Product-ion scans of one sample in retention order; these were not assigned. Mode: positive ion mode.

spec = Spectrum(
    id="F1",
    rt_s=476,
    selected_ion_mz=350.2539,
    x=[203.1329, 236.9099, 239.2363, 249.1426, 271.1359, 295.1925, 296.1997, 303.3532, 322.7680, 329.1604],
    intensity=[52.2, 60.0, 62.2, 62.2, 54.4, 100.0, 61.1, 95.6, 52.2, 50.0]
)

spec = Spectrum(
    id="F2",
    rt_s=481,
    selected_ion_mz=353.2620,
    x=[109.1032, 126.0883, 166.9781, 343.1168, 343.2422, 350.2502, 350.7681, 351.2301, 351.2806, 353.2657],
    intensity=[4.7, 4.5, 4.5, 5.2, 4.8, 4.9, 4.9, 25.5, 10.4, 100.0]
)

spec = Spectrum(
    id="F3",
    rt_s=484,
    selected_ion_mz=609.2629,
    x=[503.2461, 515.2464, 521.2610, 532.2331, 549.2492, 550.2557, 559.2379, 577.2410, 591.2573, 609.2720],
    intensity=[11.1, 6.0, 7.2, 6.8, 7.3, 12.5, 8.0, 7.2, 12.1, 100.0]
)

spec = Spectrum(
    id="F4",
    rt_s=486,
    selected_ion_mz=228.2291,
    x=[98.1074, 128.9404, 138.9679, 149.1375, 153.0271, 158.1959, 166.0690, 186.9540, 189.0089, 228.2313],
    intensity=[7.1, 7.7, 7.0, 6.9, 7.4, 8.1, 7.7, 12.3, 7.7, 100.0]
)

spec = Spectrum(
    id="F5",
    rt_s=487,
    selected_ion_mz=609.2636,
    x=[475.2226, 477.2295, 486.2038, 531.2385, 550.2612, 551.2552, 559.2305, 607.3361, 607.4376, 609.2712],
    intensity=[8.4, 6.4, 10.5, 7.5, 11.0, 6.5, 6.2, 100.0, 5.6, 98.4]
)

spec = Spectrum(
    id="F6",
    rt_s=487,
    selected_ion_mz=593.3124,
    x=[223.2486, 282.1909, 315.2504, 334.1230, 348.1409, 481.3535, 539.2936, 590.4773, 591.2723, 593.3185],
    intensity=[6.2, 20.6, 6.5, 6.0, 7.4, 5.8, 5.9, 6.0, 5.9, 100.0]
)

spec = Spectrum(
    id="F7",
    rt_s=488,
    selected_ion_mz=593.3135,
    x=[260.2027, 268.1638, 285.1390, 309.3418, 348.1450, 348.9891, 461.2629, 539.2699, 591.4193, 593.3212],
    intensity=[1.8, 1.8, 1.8, 1.9, 2.0, 1.9, 2.1, 1.9, 2.0, 100.0]
)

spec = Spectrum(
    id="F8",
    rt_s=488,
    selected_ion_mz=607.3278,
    x=[292.9483, 346.1284, 348.1380, 478.2318, 499.2267, 503.2474, 549.2492, 559.2339, 604.7247, 607.3346],
    intensity=[3.8, 4.8, 7.9, 3.7, 4.3, 3.7, 4.1, 3.8, 3.8, 100.0]
)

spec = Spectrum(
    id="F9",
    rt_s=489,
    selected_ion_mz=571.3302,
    x=[119.0862, 133.1013, 147.1185, 175.1457, 278.1562, 279.1597, 292.1743, 293.1714, 369.2152, 569.3091],
    intensity=[28.8, 46.2, 22.4, 100.0, 71.5, 30.6, 42.1, 24.4, 19.4, 22.6]
)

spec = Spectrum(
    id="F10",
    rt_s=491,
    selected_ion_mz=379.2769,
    x=[174.9090, 226.9629, 244.9200, 297.8842, 304.2693, 318.2610, 338.1435, 339.2790, 377.3100, 379.2809],
    intensity=[7.1, 7.7, 8.1, 8.6, 7.5, 6.2, 6.4, 7.4, 6.4, 100.0]
)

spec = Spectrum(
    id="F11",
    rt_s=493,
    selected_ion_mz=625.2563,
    x=[451.2045, 452.2151, 465.2289, 503.2507, 537.2473, 538.2567, 539.2591, 547.2318, 548.2332, 625.2645],
    intensity=[9.1, 9.0, 13.0, 6.8, 8.6, 28.1, 13.1, 14.3, 8.5, 100.0]
)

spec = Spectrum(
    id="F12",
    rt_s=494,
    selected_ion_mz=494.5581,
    x=[207.0919, 220.9356, 239.1513, 254.8641, 268.1292, 288.9184, 394.0342, 445.2770, 453.0958, 494.5641],
    intensity=[6.7, 6.5, 7.3, 6.5, 7.7, 10.0, 6.2, 8.4, 6.2, 100.0]
)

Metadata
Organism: Cyanobacteria
Mass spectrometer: maXis
Preparation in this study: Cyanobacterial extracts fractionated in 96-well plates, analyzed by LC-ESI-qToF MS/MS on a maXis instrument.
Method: LC-ESI-qToF MS/MS, maXis
Title: Cyanobacteria
Accession: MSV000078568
